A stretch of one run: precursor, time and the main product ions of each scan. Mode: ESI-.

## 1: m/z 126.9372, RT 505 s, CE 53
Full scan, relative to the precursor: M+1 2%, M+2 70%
59.014	44
82.947	999
91.993	77

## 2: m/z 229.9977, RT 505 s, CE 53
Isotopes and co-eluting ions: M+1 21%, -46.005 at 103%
68.996	999
69.999	308
70.981	37
91.990	59
92.130	42
112.987	168
113.990	195
121.972	39
183.993	104

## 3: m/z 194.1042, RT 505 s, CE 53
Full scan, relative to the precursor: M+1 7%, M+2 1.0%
91.991	999
154.030	387
159.146	424
174.891	408

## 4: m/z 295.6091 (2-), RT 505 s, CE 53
73.400	76
79.958	614
81.998	80
86.704	73
91.989	127
91.994	85
96.961	999
122.714	77
143.048	72
206.017	75
244.336	84
471.212	75

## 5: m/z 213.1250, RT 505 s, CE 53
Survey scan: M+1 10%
66.917	324
140.078	427
169.136	437
213.126	999

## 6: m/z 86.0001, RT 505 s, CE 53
54.181	98
56.162	93
56.972	105
78.955	107
86.000	999

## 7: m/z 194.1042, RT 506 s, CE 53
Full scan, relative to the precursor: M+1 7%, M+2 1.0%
51.623	633
67.180	824
112.256	999
157.747	824
172.164	974

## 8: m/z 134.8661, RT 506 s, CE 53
65.015	391
71.073	144
82.960	153
89.025	318
92.026	784
134.867	999

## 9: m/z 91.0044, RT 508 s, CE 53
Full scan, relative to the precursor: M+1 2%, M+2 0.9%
55.522	914
59.802	961
61.965	898
66.667	884
66.814	971
86.723	999

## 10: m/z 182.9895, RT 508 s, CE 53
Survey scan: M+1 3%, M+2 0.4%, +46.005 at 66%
68.996	999
112.987	283

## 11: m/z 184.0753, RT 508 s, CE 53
68.996	999
69.999	404
91.991	189
110.070	60
112.987	133
113.991	239
123.108	64
135.821	63

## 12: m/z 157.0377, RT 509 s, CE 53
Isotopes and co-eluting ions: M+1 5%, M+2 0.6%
66.907	443
91.990	999
97.006	540
98.008	833
149.166	544

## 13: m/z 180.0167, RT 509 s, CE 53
59.459	311
67.344	338
78.093	371
87.518	383
91.992	999
96.856	431
106.445	379

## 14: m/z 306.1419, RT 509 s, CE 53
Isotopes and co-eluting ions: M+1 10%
52.954	442
91.993	846
97.006	999
166.146	554
211.853	697
293.802	658

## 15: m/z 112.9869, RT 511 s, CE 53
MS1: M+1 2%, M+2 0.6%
68.996	999
112.987	32

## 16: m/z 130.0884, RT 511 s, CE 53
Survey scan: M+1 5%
55.903	119
61.988	208
88.041	160
91.992	194
130.089	999

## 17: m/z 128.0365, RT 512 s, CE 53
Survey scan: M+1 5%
53.505	160
75.657	191
79.549	204
87.426	211
91.991	534
97.197	198
101.209	201
108.479	220
128.037	999

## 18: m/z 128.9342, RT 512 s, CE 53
53.650	127
81.284	155
84.944	999
103.543	163
125.541	170

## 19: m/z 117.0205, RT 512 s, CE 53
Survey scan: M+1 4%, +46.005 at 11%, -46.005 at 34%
56.057	803
64.928	714
74.019	763
102.898	999

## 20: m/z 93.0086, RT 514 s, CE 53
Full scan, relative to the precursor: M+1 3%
52.819	342
65.014	999
65.588	328
65.998	469
69.407	426
77.490	370
93.010	839

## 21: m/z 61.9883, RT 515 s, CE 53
61.988	999

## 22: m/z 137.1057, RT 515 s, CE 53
91.991	268
93.035	253
137.106	999

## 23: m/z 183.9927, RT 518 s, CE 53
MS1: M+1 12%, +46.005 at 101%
68.996	999
69.999	512
91.992	66
112.987	110
113.990	301

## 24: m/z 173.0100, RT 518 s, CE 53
55.942	51
75.963	36
76.970	233
91.991	116
94.982	91
146.808	55
154.949	999

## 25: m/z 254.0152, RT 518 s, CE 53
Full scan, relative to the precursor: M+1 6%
61.988	999
91.991	56

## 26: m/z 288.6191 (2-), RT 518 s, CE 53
68.746	70
79.958	576
80.966	999
86.084	92
90.196	69
91.989	135
91.994	88
106.982	94
124.633	71
144.957	90
168.882	75
211.594	95
274.939	93
496.274	599

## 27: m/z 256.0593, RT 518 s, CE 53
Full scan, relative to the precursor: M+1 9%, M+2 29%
51.944	589
61.988	824
91.991	999
96.979	571

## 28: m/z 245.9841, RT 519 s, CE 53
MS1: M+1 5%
61.988	999
70.058	40
91.990	60
205.845	41

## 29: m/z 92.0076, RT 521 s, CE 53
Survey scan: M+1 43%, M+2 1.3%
61.858	836
62.426	840
77.058	999
80.490	922
87.809	863

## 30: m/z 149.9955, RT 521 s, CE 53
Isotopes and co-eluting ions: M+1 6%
56.929	285
61.988	510
91.992	550
106.006	463
149.996	999

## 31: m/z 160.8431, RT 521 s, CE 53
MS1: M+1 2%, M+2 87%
62.984	27
91.990	43
116.103	26
118.927	26
139.117	31
160.843	999

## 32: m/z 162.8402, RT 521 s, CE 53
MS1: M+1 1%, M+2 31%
81.481	28
118.445	29
136.970	29
150.547	32
162.840	999

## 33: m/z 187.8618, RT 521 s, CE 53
61.988	999
91.993	40
99.927	55
141.869	539
159.880	426
174.911	27
187.862	41

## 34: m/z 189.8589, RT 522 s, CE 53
57.009	43
60.076	49
61.988	999
128.874	65
143.867	533
144.049	53
161.877	355

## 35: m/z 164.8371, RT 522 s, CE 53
56.684	75
84.768	86
119.421	98
147.117	101
164.837	999

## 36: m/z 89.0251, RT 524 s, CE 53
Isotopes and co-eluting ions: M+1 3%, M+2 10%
53.837	25
55.214	25
58.274	30
71.014	31
85.345	30
89.025	999

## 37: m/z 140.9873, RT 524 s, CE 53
52.072	239
78.015	237
91.988	477
91.994	999

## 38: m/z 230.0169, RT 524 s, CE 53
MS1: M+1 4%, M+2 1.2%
61.988	588
68.996	414
69.010	190
69.999	124
91.993	24
96.021	149
106.088	21
112.987	55
113.990	64
124.017	248
167.022	999
177.169	22
177.991	22
183.993	28

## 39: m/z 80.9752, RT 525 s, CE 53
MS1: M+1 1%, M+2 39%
52.219	999
59.463	788
71.510	860
71.516	767

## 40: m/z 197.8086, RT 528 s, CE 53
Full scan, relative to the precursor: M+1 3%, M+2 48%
160.843	365
162.840	999
196.225	43
197.809	434

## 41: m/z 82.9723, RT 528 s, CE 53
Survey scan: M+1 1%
58.418	999

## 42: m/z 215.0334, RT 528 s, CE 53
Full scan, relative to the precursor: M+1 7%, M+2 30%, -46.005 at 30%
91.987	324
91.993	999
111.093	207
135.906	201

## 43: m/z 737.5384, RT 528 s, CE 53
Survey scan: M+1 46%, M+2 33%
78.960	999
687.549	23
737.542	22

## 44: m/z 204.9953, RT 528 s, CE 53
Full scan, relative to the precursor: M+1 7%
69.010	181
96.021	170
124.017	375
167.022	999

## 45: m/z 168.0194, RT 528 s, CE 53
69.010	481
70.007	94
70.013	196
91.992	148
96.021	260
97.025	217
98.009	101
124.017	312
125.020	999

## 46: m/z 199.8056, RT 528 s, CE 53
62.058	94
91.993	168
131.124	104
162.840	869
164.838	999
199.805	399

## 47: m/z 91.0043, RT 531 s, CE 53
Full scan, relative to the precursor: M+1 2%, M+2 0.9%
54.160	892
55.231	999
65.567	905

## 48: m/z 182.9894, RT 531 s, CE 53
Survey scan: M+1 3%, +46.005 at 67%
68.996	999
112.987	243

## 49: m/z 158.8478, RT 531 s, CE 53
60.241	68
91.992	216
115.915	75
118.361	85
142.586	83
158.848	999

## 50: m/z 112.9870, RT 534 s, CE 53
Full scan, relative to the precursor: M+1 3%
68.996	999
91.989	21
112.987	49

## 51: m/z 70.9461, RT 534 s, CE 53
51.194	999

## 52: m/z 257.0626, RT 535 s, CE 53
78.076	595
83.949	552
89.064	571
91.989	670
91.993	627
167.085	589
185.877	999
203.888	677
207.023	665
220.845	964

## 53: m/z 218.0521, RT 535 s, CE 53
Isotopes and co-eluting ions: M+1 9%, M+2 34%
52.217	599
70.515	564
72.748	625
75.513	635
91.989	999
93.496	850
100.288	688
114.630	771

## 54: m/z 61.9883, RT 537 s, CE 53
61.988	999

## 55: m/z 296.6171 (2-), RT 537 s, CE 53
79.958	719
80.966	71
95.953	25
96.961	999
106.982	56
124.009	35
296.617	172
496.274	198

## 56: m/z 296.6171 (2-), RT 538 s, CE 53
79.958	698
80.966	71
95.953	25
96.961	999
106.982	53
124.009	28
296.617	106
496.274	114
497.278	63

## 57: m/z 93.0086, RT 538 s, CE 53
60.659	374
64.007	388
65.015	999
65.583	425
86.753	457
93.010	977

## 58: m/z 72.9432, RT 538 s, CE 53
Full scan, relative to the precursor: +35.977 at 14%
51.894	775
63.445	828
66.547	999
69.707	941

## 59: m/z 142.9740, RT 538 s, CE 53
50.531	638
52.366	663
56.816	675
70.946	999
75.058	698
86.662	726
90.176	664
91.990	782

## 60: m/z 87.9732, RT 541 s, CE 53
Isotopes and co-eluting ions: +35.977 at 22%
64.823	770
65.222	716
71.018	999

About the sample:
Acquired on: Thermo Q Exactive Orbitrap
Preparation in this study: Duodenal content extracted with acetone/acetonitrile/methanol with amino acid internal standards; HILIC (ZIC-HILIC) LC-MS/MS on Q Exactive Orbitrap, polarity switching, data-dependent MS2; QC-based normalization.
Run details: run type: pooled QC; treatment group: Quality Control; sample source: Quality Control; material: Duodenum; chromatography: HILIC; Merck SeQuant ZIC-HILIC (150 x 2.1 mm, 5 µm)
Dataset: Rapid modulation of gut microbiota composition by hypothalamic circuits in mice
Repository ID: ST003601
